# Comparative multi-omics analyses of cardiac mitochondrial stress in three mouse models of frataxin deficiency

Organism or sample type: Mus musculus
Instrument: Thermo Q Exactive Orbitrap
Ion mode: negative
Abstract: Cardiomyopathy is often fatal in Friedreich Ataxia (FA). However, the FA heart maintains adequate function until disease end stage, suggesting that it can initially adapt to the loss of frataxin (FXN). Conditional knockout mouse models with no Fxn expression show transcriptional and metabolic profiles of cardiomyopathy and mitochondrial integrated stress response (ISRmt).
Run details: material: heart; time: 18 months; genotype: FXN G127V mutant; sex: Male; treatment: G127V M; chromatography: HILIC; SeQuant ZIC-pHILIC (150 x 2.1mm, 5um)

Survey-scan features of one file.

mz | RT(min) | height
155.002 | 0.15 | 1.8e5
122.025 | 0.29 | 3.3e5
89.024 | 0.51 | 1.4e6
117.019 | 0.71 | 1.5e6
122.025 | 0.82 | 3.1e5
122.025 | 0.95 | 2.9e5
89.024 | 1.02 | 1.3e6
122.025 | 1.08 | 3.1e5
112.052 | 1.39 | 3.7e6
129.019 | 1.39 | 5.8e5
122.025 | 1.53 | 2.6e5
122.025 | 1.61 | 2.9e5
122.025 | 1.81 | 2.6e5
165.041 | 1.83 | 2.0e5
209.949 | 1.86 | 2.4e5
417.322 | 1.88 | 2.8e6
393.278 | 1.88 | 1.2e5
434.266 | 1.90 | 3.2e5
374.245 | 1.90 | 2.2e5
389.291 | 1.92 | 3.9e5
426.967 | 1.92 | 3.7e5
541.359 | 1.92 | 1.2e5
265.148 | 1.94 | 1.3e7
397.086 | 1.94 | 1.5e5
640.399 | 1.94 | 1.2e5
283.264 | 1.98 | 8.5e5
350.125 | 1.98 | 1.6e5
483.317 | 1.98 | 1.5e5
239.060 | 2.00 | 1.9e5
249.153 | 2.05 | 1.3e5
89.024 | 2.07 | 1.2e6
255.233 | 2.07 | 8.3e5
305.179 | 2.09 | 6.3e5
168.989 | 2.13 | 3.9e6
212.979 | 2.13 | 1.9e6
239.129 | 2.13 | 1.2e5
227.202 | 2.17 | 1.6e5
199.170 | 2.24 | 1.0e6
293.176 | 2.24 | 1.2e5
239.165 | 2.26 | 1.2e5
289.184 | 2.30 | 1.4e5
213.149 | 2.35 | 1.9e5
89.024 | 2.37 | 1.2e6
171.139 | 2.41 | 4.5e5
122.025 | 2.48 | 2.3e5
157.123 | 2.54 | 8.3e5
187.134 | 2.59 | 1.9e5
122.025 | 2.65 | 2.5e5
143.108 | 2.74 | 4.9e5
187.007 | 2.74 | 4.2e5
498.289 | 2.76 | 1.3e5
122.025 | 2.81 | 2.3e5
149.998 | 2.81 | 2.1e5
153.019 | 2.83 | 3.8e5
239.033 | 2.83 | 2.3e5
89.024 | 2.94 | 1.1e6
242.176 | 2.96 | 4.7e5
512.268 | 2.96 | 3.4e5
129.092 | 2.96 | 2.2e5
514.284 | 2.98 | 4.2e6
159.102 | 2.98 | 6.3e5
122.025 | 3.13 | 2.1e5
112.986 | 3.18 | 3.1e6
112.052 | 3.26 | 2.9e6
122.025 | 3.26 | 2.2e5
88.004 | 3.29 | 9.6e5
89.024 | 3.35 | 1.2e6
112.052 | 3.51 | 3.0e6
117.019 | 3.51 | 1.2e6
121.041 | 3.53 | 1.4e5
89.024 | 3.64 | 1.1e6
150.998 | 3.64 | 6.0e5
122.025 | 3.64 | 2.0e5
188.986 | 3.88 | 1.4e5
89.024 | 3.99 | 1.1e6
129.019 | 3.99 | 5.2e5
122.025 | 3.99 | 2.2e5
89.024 | 4.10 | 1.1e6
146.966 | 4.19 | 8.2e5
131.071 | 4.24 | 1.8e5
119.947 | 4.28 | 2.7e5
122.025 | 4.28 | 2.1e5
89.024 | 4.30 | 1.1e6
114.936 | 4.53 | 3.5e5
123.902 | 4.53 | 1.9e5
116.934 | 4.53 | 1.6e5
179.035 | 4.64 | 1.3e5
407.280 | 4.73 | 1.7e5
111.020 | 4.77 | 1.2e6
162.077 | 4.81 | 3.5e5
89.024 | 4.90 | 1.1e6
233.103 | 4.95 | 1.5e5
206.085 | 5.01 | 1.5e6
131.071 | 5.05 | 1.3e5
122.025 | 5.23 | 2.0e5
150.998 | 5.27 | 5.6e5
135.971 | 5.29 | 4.5e5
122.025 | 5.29 | 2.0e5
89.024 | 5.31 | 1.1e6
326.110 | 5.37 | 1.4e7
134.047 | 5.37 | 7.3e6
266.089 | 5.37 | 3.1e6
329.085 | 5.37 | 2.3e6
312.095 | 5.37 | 4.9e5
533.186 | 5.37 | 2.3e5
135.044 | 5.37 | 1.4e5
302.066 | 5.39 | 5.8e6
178.051 | 5.39 | 1.8e5
117.056 | 5.41 | 6.7e5
124.991 | 5.41 | 3.4e5
116.972 | 5.43 | 2.1e5
89.024 | 5.52 | 1.1e6
122.025 | 5.56 | 2.0e5
122.025 | 5.67 | 2.0e5
112.052 | 5.82 | 2.9e6
325.065 | 6.06 | 1.8e5
243.062 | 6.10 | 3.3e6
89.024 | 6.10 | 1.1e6
303.083 | 6.10 | 5.9e5
279.039 | 6.12 | 1.9e6
306.058 | 6.12 | 1.6e6
307.061 | 6.18 | 1.5e5
89.024 | 6.23 | 1.2e6
287.161 | 6.25 | 5.5e5
133.052 | 6.25 | 2.8e5
151.061 | 6.25 | 1.6e5
135.031 | 6.38 | 2.8e6
217.034 | 6.40 | 1.9e5
220.009 | 6.40 | 1.7e5
192.990 | 6.40 | 1.2e5
89.024 | 6.51 | 1.2e6
122.025 | 6.51 | 2.1e5
134.895 | 6.53 | 2.4e5
283.028 | 6.59 | 1.3e5
299.006 | 6.64 | 1.8e5
89.024 | 6.68 | 1.2e6
122.025 | 6.68 | 2.0e5
229.048 | 6.68 | 1.9e5
253.093 | 6.70 | 1.2e6
193.072 | 6.70 | 1.6e5
146.966 | 6.72 | 5.7e5
164.072 | 6.81 | 3.0e6
262.129 | 6.98 | 2.3e5
158.118 | 7.00 | 6.1e5
202.108 | 7.00 | 3.4e5
218.139 | 7.00 | 1.5e5
169.098 | 7.00 | 1.1e5
130.087 | 7.02 | 6.1e6
132.012 | 7.04 | 1.8e5
155.002 | 7.04 | 1.7e5
180.033 | 7.06 | 3.5e5
122.025 | 7.06 | 2.1e5
184.098 | 7.06 | 1.6e5
89.024 | 7.18 | 1.3e6
176.093 | 7.18 | 3.4e5
117.019 | 7.21 | 1.1e6
309.112 | 7.21 | 4.4e5
254.080 | 7.21 | 1.6e5
267.073 | 7.23 | 3.8e6
218.103 | 7.23 | 3.7e6
112.052 | 7.23 | 2.1e6
437.214 | 7.23 | 2.3e5
122.025 | 7.23 | 2.2e5
281.099 | 7.25 | 3.4e5
349.076 | 7.27 | 2.0e5
306.156 | 7.37 | 1.8e5
233.030 | 7.39 | 1.8e5
129.019 | 7.42 | 5.8e5
130.051 | 7.42 | 2.5e5
145.050 | 7.48 | 1.9e5
89.024 | 7.50 | 1.2e6
299.006 | 7.50 | 2.1e5
166.018 | 7.54 | 4.8e5
174.992 | 7.57 | 2.0e5
283.028 | 7.59 | 1.6e5
141.017 | 7.61 | 3.0e6
103.040 | 7.67 | 5.6e6
88.004 | 7.70 | 9.8e5
112.052 | 7.72 | 1.8e6
117.019 | 7.72 | 1.1e6
129.019 | 7.72 | 6.1e5
181.050 | 7.72 | 1.8e5
226.996 | 7.74 | 1.1e6
208.986 | 7.74 | 2.9e5
173.009 | 7.74 | 2.3e5
103.040 | 7.76 | 7.2e6
203.082 | 7.76 | 5.9e5
242.078 | 7.76 | 4.4e5
163.061 | 7.76 | 2.0e5
226.012 | 7.76 | 1.7e5
285.094 | 7.76 | 1.3e5
223.082 | 7.78 | 1.3e6
199.038 | 7.78 | 2.4e5
258.075 | 7.78 | 1.4e5
88.004 | 7.80 | 9.5e5
122.025 | 7.80 | 2.3e5
148.044 | 7.83 | 1.2e6
178.018 | 7.83 | 8.0e5
222.098 | 7.83 | 1.5e5
202.026 | 7.83 | 1.4e5
89.024 | 7.85 | 1.8e6
142.998 | 7.85 | 1.7e5
130.087 | 7.98 | 5.1e5
89.024 | 8.02 | 2.0e8
89.046 | 8.06 | 6.4e5
89.046 | 8.10 | 8.1e5
179.056 | 8.10 | 6.5e5
231.036 | 8.10 | 2.9e5
261.046 | 8.10 | 2.7e5
201.038 | 8.12 | 1.1e6
277.024 | 8.12 | 4.6e5
307.034 | 8.12 | 2.7e5
122.025 | 8.12 | 2.3e5
291.057 | 8.12 | 2.3e5
119.947 | 8.12 | 1.3e5
89.024 | 8.14 | 2.4e8
187.042 | 8.14 | 6.0e6
186.045 | 8.14 | 1.5e6
221.012 | 8.14 | 3.7e5
128.072 | 8.14 | 1.2e5
109.004 | 8.16 | 3.4e6
171.027 | 8.16 | 7.8e5
87.009 | 8.16 | 7.7e5
125.001 | 8.16 | 2.9e5
89.028 | 8.18 | 5.4e5
88.909 | 8.18 | 2.0e5
71.014 | 8.18 | 1.8e5
89.030 | 8.18 | 1.6e5
89.036 | 8.18 | 1.3e5
88.999 | 8.18 | 1.2e5
89.003 | 8.20 | 6.3e5
247.013 | 8.20 | 5.6e5
116.072 | 8.22 | 7.3e5
89.002 | 8.22 | 6.9e5
90.027 | 8.24 | 7.2e6
115.021 | 8.24 | 1.2e5
89.024 | 8.27 | 1.8e8
122.025 | 8.27 | 1.9e5
165.077 | 8.31 | 5.8e5
182.049 | 8.31 | 1.9e5
201.053 | 8.33 | 1.2e5
116.072 | 8.37 | 2.6e6
130.087 | 8.37 | 4.2e5
112.051 | 8.43 | 1.6e6
114.056 | 8.45 | 1.1e6
254.015 | 8.45 | 8.9e5
236.004 | 8.45 | 3.5e5
253.031 | 8.45 | 1.1e5
89.024 | 8.47 | 6.0e7
146.966 | 8.49 | 9.1e5
147.066 | 8.49 | 1.9e5
152.002 | 8.49 | 1.3e5
89.003 | 8.51 | 1.5e5
151.026 | 8.56 | 1.9e6
214.022 | 8.56 | 2.1e5
222.134 | 8.56 | 1.6e5
217.003 | 8.58 | 2.6e6
117.019 | 8.58 | 1.1e6
141.017 | 8.60 | 3.0e6
287.161 | 8.60 | 2.9e5
283.028 | 8.60 | 1.4e5
169.017 | 8.60 | 1.3e5
114.019 | 8.64 | 2.2e5
92.975 | 8.70 | 2.4e5
143.991 | 8.72 | 1.3e5
223.093 | 8.80 | 1.2e5
206.103 | 8.82 | 1.4e5
220.119 | 8.84 | 4.3e6
146.082 | 8.84 | 2.0e6
381.224 | 8.84 | 1.5e5
196.074 | 8.87 | 2.3e5
302.122 | 8.87 | 1.3e5
208.986 | 8.89 | 1.9e5
142.998 | 8.89 | 1.5e5
109.004 | 8.91 | 3.4e6
146.046 | 8.93 | 5.5e5
199.072 | 8.93 | 1.5e5
144.030 | 8.93 | 1.4e5
156.005 | 8.93 | 1.3e5
222.134 | 8.95 | 3.5e5
180.067 | 8.99 | 1.2e6
142.020 | 8.99 | 1.4e5
129.019 | 9.01 | 6.8e5
226.996 | 9.01 | 5.5e5
122.025 | 9.01 | 2.3e5
215.033 | 9.01 | 1.3e5
72.993 | 9.01 | 1.2e5
180.088 | 9.07 | 4.0e6
201.025 | 9.09 | 1.6e6
146.966 | 9.09 | 4.5e5
254.015 | 9.09 | 2.7e5
299.006 | 9.09 | 2.4e5
156.043 | 9.09 | 1.4e5
102.020 | 9.13 | 5.8e5
126.905 | 9.13 | 2.5e5
117.019 | 9.15 | 1.2e6
174.992 | 9.15 | 2.2e5
116.972 | 9.15 | 1.7e5
119.947 | 9.15 | 1.6e5
124.991 | 9.17 | 1.8e6
189.040 | 9.17 | 6.5e5
157.036 | 9.17 | 3.3e5
283.028 | 9.20 | 1.7e5
192.958 | 9.24 | 1.5e5
75.009 | 9.30 | 7.3e5
157.036 | 9.30 | 6.6e5
89.024 | 9.34 | 1.5e7
157.036 | 9.37 | 6.5e5
217.048 | 9.45 | 2.0e5
181.072 | 9.47 | 3.5e5
122.025 | 9.47 | 2.2e5
155.002 | 9.52 | 2.2e5
89.024 | 9.56 | 1.3e7
181.029 | 9.58 | 3.0e5
195.044 | 9.65 | 1.5e5
215.033 | 9.74 | 8.7e5
242.052 | 9.74 | 3.3e5
252.066 | 9.74 | 1.8e5
88.040 | 9.78 | 1.8e6
208.082 | 9.78 | 1.9e5
188.021 | 9.78 | 1.8e5
348.087 | 9.78 | 1.2e5
215.039 | 9.80 | 1.7e5
283.113 | 9.82 | 6.7e5
239.115 | 9.86 | 4.0e5
242.080 | 9.86 | 2.0e5
130.051 | 9.88 | 9.9e5
316.116 | 9.88 | 9.1e5
105.019 | 9.88 | 6.3e5
112.999 | 9.90 | 4.0e5
124.007 | 9.90 | 2.4e5
302.055 | 9.90 | 1.2e5
88.040 | 9.92 | 2.4e7
387.165 | 9.92 | 4.0e5
212.065 | 9.92 | 3.0e5
139.984 | 9.92 | 2.6e5
107.996 | 9.92 | 1.9e5
130.062 | 9.94 | 3.7e7
117.019 | 9.94 | 1.3e6
392.201 | 9.94 | 7.2e5
310.125 | 9.94 | 4.3e5
137.986 | 9.94 | 1.5e5
523.270 | 9.94 | 1.5e5
261.131 | 9.96 | 2.0e6
131.065 | 9.96 | 1.7e6
154.062 | 9.96 | 1.5e6
131.059 | 9.96 | 4.0e5
785.408 | 9.96 | 2.2e5
88.040 | 9.98 | 2.5e7
117.019 | 10.00 | 1.4e6
166.039 | 10.00 | 3.3e5
654.339 | 10.00 | 2.8e5
88.038 | 10.02 | 1.9e5
89.024 | 10.06 | 9.5e6
228.081 | 10.06 | 4.7e5
113.048 | 10.06 | 1.6e5
359.150 | 10.06 | 1.2e5
130.023 | 10.06 | 1.2e5
118.051 | 10.10 | 7.9e6
125.018 | 10.10 | 8.5e5
112.052 | 10.12 | 1.5e7
154.062 | 10.14 | 1.1e7
298.114 | 10.14 | 5.5e5
334.125 | 10.14 | 3.6e5
239.077 | 10.14 | 1.4e5
110.036 | 10.16 | 3.3e5
367.105 | 10.16 | 2.6e5
155.059 | 10.16 | 1.3e5
309.131 | 10.16 | 1.1e5
179.056 | 10.18 | 5.8e5
113.024 | 10.18 | 2.0e5
307.113 | 10.18 | 1.8e5
99.009 | 10.20 | 2.2e5
126.031 | 10.22 | 8.1e5
287.052 | 10.22 | 2.2e5
161.045 | 10.22 | 1.3e5
89.024 | 10.25 | 8.5e6
109.004 | 10.25 | 3.3e6
245.043 | 10.25 | 2.4e6
141.017 | 10.25 | 1.6e6
129.019 | 10.25 | 8.2e5
215.033 | 10.25 | 7.7e5
135.971 | 10.25 | 3.6e5
143.035 | 10.25 | 2.8e5
288.076 | 10.25 | 1.9e5
226.996 | 10.25 | 1.3e5
124.007 | 10.27 | 2.1e6
122.025 | 10.27 | 2.6e5
208.985 | 10.29 | 1.6e5
108.012 | 10.31 | 1.4e6
271.004 | 10.31 | 7.9e5
155.002 | 10.31 | 2.7e5
165.040 | 10.31 | 2.5e5
304.071 | 10.31 | 1.3e5
279.077 | 10.31 | 1.2e5
135.030 | 10.33 | 2.2e6
167.021 | 10.33 | 1.1e6
292.036 | 10.35 | 6.9e5
79.957 | 10.35 | 2.4e5
124.000 | 10.45 | 3.6e5
